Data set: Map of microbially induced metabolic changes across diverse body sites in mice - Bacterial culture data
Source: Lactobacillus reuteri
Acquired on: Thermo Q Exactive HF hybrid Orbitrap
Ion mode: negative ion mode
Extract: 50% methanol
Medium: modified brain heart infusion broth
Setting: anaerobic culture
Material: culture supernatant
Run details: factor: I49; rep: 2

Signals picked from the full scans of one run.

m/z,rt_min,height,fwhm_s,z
96.969,10.07,3.0e4,7,-
115.944,10.12,1.2e4,5,-
207.836,10.13,6.2e4,15,-
96.969,10.16,2.4e4,5,-
331.107,10.18,1.3e4,38,-
101.941,10.19,1.8e4,13,-
114.934,10.25,1.9e4,8,-
100.926,10.26,3.4e4,15,-
117.919,10.27,4.2e4,3,-
146.927,10.27,1.3e4,19,-
96.969,10.28,2.0e4,10,-
142.050,10.30,1.2e4,8,-
125.873,10.36,2.6e4,31,-
116.035,10.36,2.6e4,8,-
114.934,10.36,1.9e4,3,-
171.946,10.40,2.5e4,5,1
114.934,10.40,1.6e4,17,-
96.969,10.41,1.8e4,4,-
116.035,10.43,2.7e4,5,-
217.864,10.45,4.6e4,39,-
149.936,10.45,3.2e4,92,-
193.926,10.45,3.0e4,90,-
225.896,10.45,2.6e4,113,-
142.050,10.45,1.3e4,60,-
205.839,10.46,8.9e4,89,1
215.867,10.46,7.2e4,95,-
100.926,10.47,3.2e4,5,-
153.868,10.47,3.0e4,5,-
117.919,10.49,3.4e4,8,-
100.926,10.50,2.9e4,8,-
217.865,10.51,4.1e4,58,1
116.035,10.56,2.6e4,8,-
117.928,10.59,3.2e4,9,-
209.833,10.59,2.5e4,96,-
127.870,10.59,1.5e4,89,-
207.836,10.61,8.1e4,80,-
116.035,10.61,2.5e4,3,-
100.926,10.61,2.2e4,3,-
96.969,10.66,1.3e4,21,-
117.919,10.69,2.6e4,5,-
117.928,10.73,2.9e4,14,-
100.926,10.80,1.7e4,7,-
96.960,10.85,5.7e4,2,-
114.934,10.86,1.3e4,14,-
117.919,10.88,2.8e4,12,-
199.804,10.89,2.4e4,28,1
257.818,10.89,1.1e4,7,-
116.035,10.90,2.5e4,14,-
114.934,10.91,1.3e4,9,-
197.807,10.93,5.2e4,61,1
195.810,10.93,4.3e4,55,-
117.928,10.93,2.8e4,11,-
257.818,10.99,1.2e4,9,-
96.969,11.00,1.3e4,27,-
117.919,11.04,2.9e4,8,-
114.934,11.07,1.4e4,24,-
100.926,11.10,1.5e4,3,1
116.035,11.14,2.3e4,10,-
117.919,11.16,3.0e4,5,-
100.926,11.18,1.8e4,5,-
100.926,11.23,1.6e4,6,-
117.928,11.26,2.7e4,22,-
142.928,11.28,4.0e4,16,-
100.926,11.32,1.9e4,16,-
116.035,11.33,2.0e4,5,1
142.928,11.34,3.7e4,14,-
117.919,11.34,2.6e4,5,-
116.920,11.45,1.1e5,5,-
117.928,11.46,2.5e4,4,-
117.919,11.47,2.8e4,5,-
96.960,11.48,1.3e4,5,-
192.928,11.50,3.8e4,36,-
117.928,11.50,2.6e4,4,-
119.907,11.51,2.6e4,26,-
116.035,11.55,2.1e4,7,-
117.919,11.60,2.8e4,7,-
100.926,11.60,1.8e4,3,-
117.928,11.61,2.6e4,5,1
114.934,11.61,1.1e4,5,-
100.926,11.65,1.7e4,8,-
192.928,11.74,4.0e4,12,-
100.926,11.75,1.8e4,5,-
116.035,11.76,2.0e4,5,-
100.926,11.88,1.7e4,10,-
117.928,11.91,2.7e4,18,-
192.928,11.94,4.2e4,8,1
116.035,11.98,2.1e4,8,-
